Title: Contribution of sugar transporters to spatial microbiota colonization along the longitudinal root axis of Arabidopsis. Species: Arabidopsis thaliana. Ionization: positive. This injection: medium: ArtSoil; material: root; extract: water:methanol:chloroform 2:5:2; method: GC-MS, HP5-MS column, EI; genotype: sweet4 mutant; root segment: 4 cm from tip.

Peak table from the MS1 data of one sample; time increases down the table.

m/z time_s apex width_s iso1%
475.0 1198 6.8e3 2 47
289.1 1198 5.7e3 2 -
577.2 1198 5.2e3 2 55
535.0 1198 4.3e3 2 43
353.1 1198 3.5e3 2 -
340.0 1198 3.5e3 2 -
251.0 1198 3.0e3 2 -
285.0 1198 2.9e3 2 -
467.2 1198 2.6e3 2 -
290.1 1198 2.6e3 2 -
477.0 1198 2.4e3 2 31
491.0 1198 2.3e3 2 40
563.1 1198 2.1e3 2 -
533.0 1198 2.0e3 2 -
225.0 1198 2.0e3 2 20
537.0 1198 2.0e3 2 36
263.1 1198 4.8e3 3 -
315.0 1198 1.9e3 3 -
287.1 1198 1.8e3 3 -
197.0 1199 1.6e4 2 16
270.1 1199 5.6e3 3 -
97.0 1201 3.5e3 2 -
95.1 1201 3.2e3 2 -
159.0 1201 2.7e3 2 -
98.1 1201 2.5e3 2 -
201.1 1201 8.3e3 2 21
313.2 1201 6.6e3 2 29
329.2 1201 5.7e3 2 25
213.1 1201 4.8e3 2 21
247.1 1201 4.0e3 2 -
83.1 1201 3.9e3 2 -
111.1 1201 3.7e3 2 -
139.1 1201 2.8e3 1 -
70.0 1201 2.4e3 2 -
112.1 1201 2.3e3 1 -
82.0 1201 2.1e3 1 -
123.0 1201 1.8e3 1 -
172.1 1201 1.8e3 2 -
469.3 1201 1.7e3 1 34
84.0 1201 2.3e3 2 -
84.0 1206 2.7e3 3 -
215.1 1206 2.2e3 3 -
201.1 1206 1.0e4 2 -
213.1 1206 5.2e3 2 23
97.1 1206 4.6e3 3 -
145.0 1206 4.4e3 2 -
95.1 1206 4.3e3 2 -
159.1 1206 4.1e3 2 -
231.0 1206 4.1e3 2 -
229.1 1206 3.4e3 2 -
139.1 1206 3.4e3 2 -
70.0 1206 3.2e3 2 -
113.0 1206 3.0e3 3 -
91.0 1206 2.9e3 3 -
172.0 1206 2.8e3 2 -
246.1 1206 2.8e3 2 -
82.0 1206 2.6e3 3 -
228.1 1206 2.5e3 2 -
129.0 1206 9.8e3 2 -
313.2 1206 8.4e3 2 34
111.1 1206 7.3e3 2 -
329.2 1206 7.2e3 2 28
71.1 1206 6.0e3 3 -
132.0 1206 4.7e3 2 -
98.0 1206 4.4e3 2 -
143.0 1206 4.3e3 2 -
247.1 1206 4.1e3 2 22
112.1 1206 3.4e3 2 -
173.0 1206 3.0e3 2 -
81.0 1206 2.9e3 3 -
109.0 1206 2.6e3 2 -
297.2 1206 2.5e3 2 32
469.3 1206 2.3e3 2 43
171.1 1206 2.2e3 2 -
170.1 1206 2.0e3 2 -
123.0 1206 2.0e3 2 -
72.0 1206 1.8e3 7 -
117.0 1207 8.5e3 3 15
83.1 1207 5.9e3 2 -
85.1 1207 4.4e3 3 -
169.1 1207 4.2e3 2 -
157.0 1207 3.5e3 2 -
156.0 1207 3.2e3 2 -
99.0 1207 2.6e3 3 -
367.3 1207 2.2e3 2 37
185.1 1207 6.0e3 2 18
421.1 1207 2.9e3 1 31
202.1 1207 2.2e3 2 -
271.1 1207 2.2e3 2 -
386.2 1207 2.2e3 2 32
305.1 1207 1.7e3 5 -
296.2 1207 2.3e3 2 -
363.1 1208 1.8e3 3 34
181.0 1208 1.8e3 2 -
197.0 1209 2.6e3 2 -
233.0 1209 1.7e3 2 -
203.1 1211 2.2e3 2 -
204.1 1217 9.8e3 4 -
221.1 1220 4.1e3 2 -
295.1 1220 2.2e3 2 33
356.1 1226 2.3e3 2 -
399.3 1227 3.1e3 1 32
361.1 1231 3.9e3 2 -
243.1 1231 2.4e3 2 -
242.1 1231 4.7e3 2 -
314.1 1231 4.1e3 2 -
179.0 1232 3.2e3 2 -
156.0 1232 2.9e3 2 -
218.0 1232 6.4e3 2 -
466.1 1232 2.4e3 2 -
375.0 1232 1.7e3 2 32
451.1 1232 7.7e3 2 48
373.0 1232 4.4e3 1 35
389.0 1232 4.2e3 2 -
348.1 1232 3.4e3 2 32
467.1 1232 2.6e3 2 49
390.0 1232 2.6e3 2 -
529.1 1232 2.6e3 2 54
259.0 1232 2.2e3 2 -
355.0 1232 2.3e3 3 -
70.1 1234 1.1e4 2 -
113.1 1234 6.2e3 2 -
83.1 1234 6.1e3 2 -
98.0 1234 4.5e3 2 -
297.2 1234 3.2e3 2 19
139.0 1234 3.1e3 2 -
158.0 1234 3.0e3 2 -
166.0 1234 2.6e3 2 -
157.0 1234 2.2e3 4 -
82.0 1234 2.0e3 2 -
184.0 1234 1.8e3 2 -
112.1 1235 1.2e4 1 -
71.1 1235 1.0e4 2 -
84.1 1235 4.4e3 2 -
143.1 1235 4.2e3 2 -
203.1 1235 4.0e3 2 -
169.0 1235 3.1e3 2 -
125.1 1235 2.5e3 2 -
121.0 1235 2.1e3 3 -
315.1 1235 2.0e3 2 -
268.1 1235 1.7e3 2 -
111.1 1235 1.9e3 2 -
243.1 1235 3.0e3 2 -
271.1 1235 2.8e3 2 -
116.0 1235 2.2e3 2 -
101.0 1235 2.2e3 3 -
319.1 1235 1.9e3 3 -
161.0 1235 1.8e3 2 -
129.0 1240 4.9e3 3 -
319.1 1240 2.4e3 2 36
305.1 1240 2.2e3 2 -
169.0 1240 4.2e3 2 19
219.1 1240 3.0e3 3 -
494.2 1240 2.8e3 2 44
333.1 1240 2.0e3 2 -
245.0 1240 2.0e3 2 -
451.2 1240 1.8e3 2 39
271.1 1240 3.1e3 2 -
243.0 1240 3.0e3 2 -
189.0 1240 2.7e3 2 -
271.0 1243 1.8e3 3 -
160.0 1243 1.8e3 2 -
361.1 1243 8.5e3 2 38
132.0 1243 4.8e3 2 -
425.4 1243 4.6e3 1 43
117.0 1243 8.2e3 3 16
249.0 1244 2.9e3 2 -
145.1 1244 6.2e3 3 -
219.0 1244 3.1e3 3 -
87.0 1244 2.7e3 2 -
150.0 1244 2.2e3 3 -
443.1 1244 2.2e3 2 38
235.0 1244 2.0e3 2 -
401.0 1244 1.7e4 2 41
327.0 1244 1.6e4 2 34
265.0 1244 1.2e4 2 30
325.0 1244 1.0e4 2 35
279.1 1244 9.9e3 2 -
205.0 1244 9.5e3 2 -
399.0 1244 7.9e3 2 -
339.0 1244 7.4e3 2 -
417.0 1244 5.7e3 2 33
461.0 1244 5.6e3 2 44
206.0 1244 4.2e3 2 -
413.1 1244 4.1e3 2 -
459.0 1244 4.0e3 2 41
400.0 1244 3.6e3 2 -
535.0 1244 3.5e3 2 51
340.0 1244 3.3e3 2 -
251.0 1244 3.2e3 2 28
384.9 1244 3.1e3 2 41
577.2 1244 3.0e3 2 -
162.9 1244 2.4e3 3 -
473.0 1244 2.4e3 2 47
414.0 1244 2.1e3 2 -
285.0 1244 2.0e3 2 30
491.0 1244 2.0e3 2 49
462.9 1244 2.0e3 2 28
323.0 1244 1.8e3 2 -
533.0 1244 1.8e3 2 52
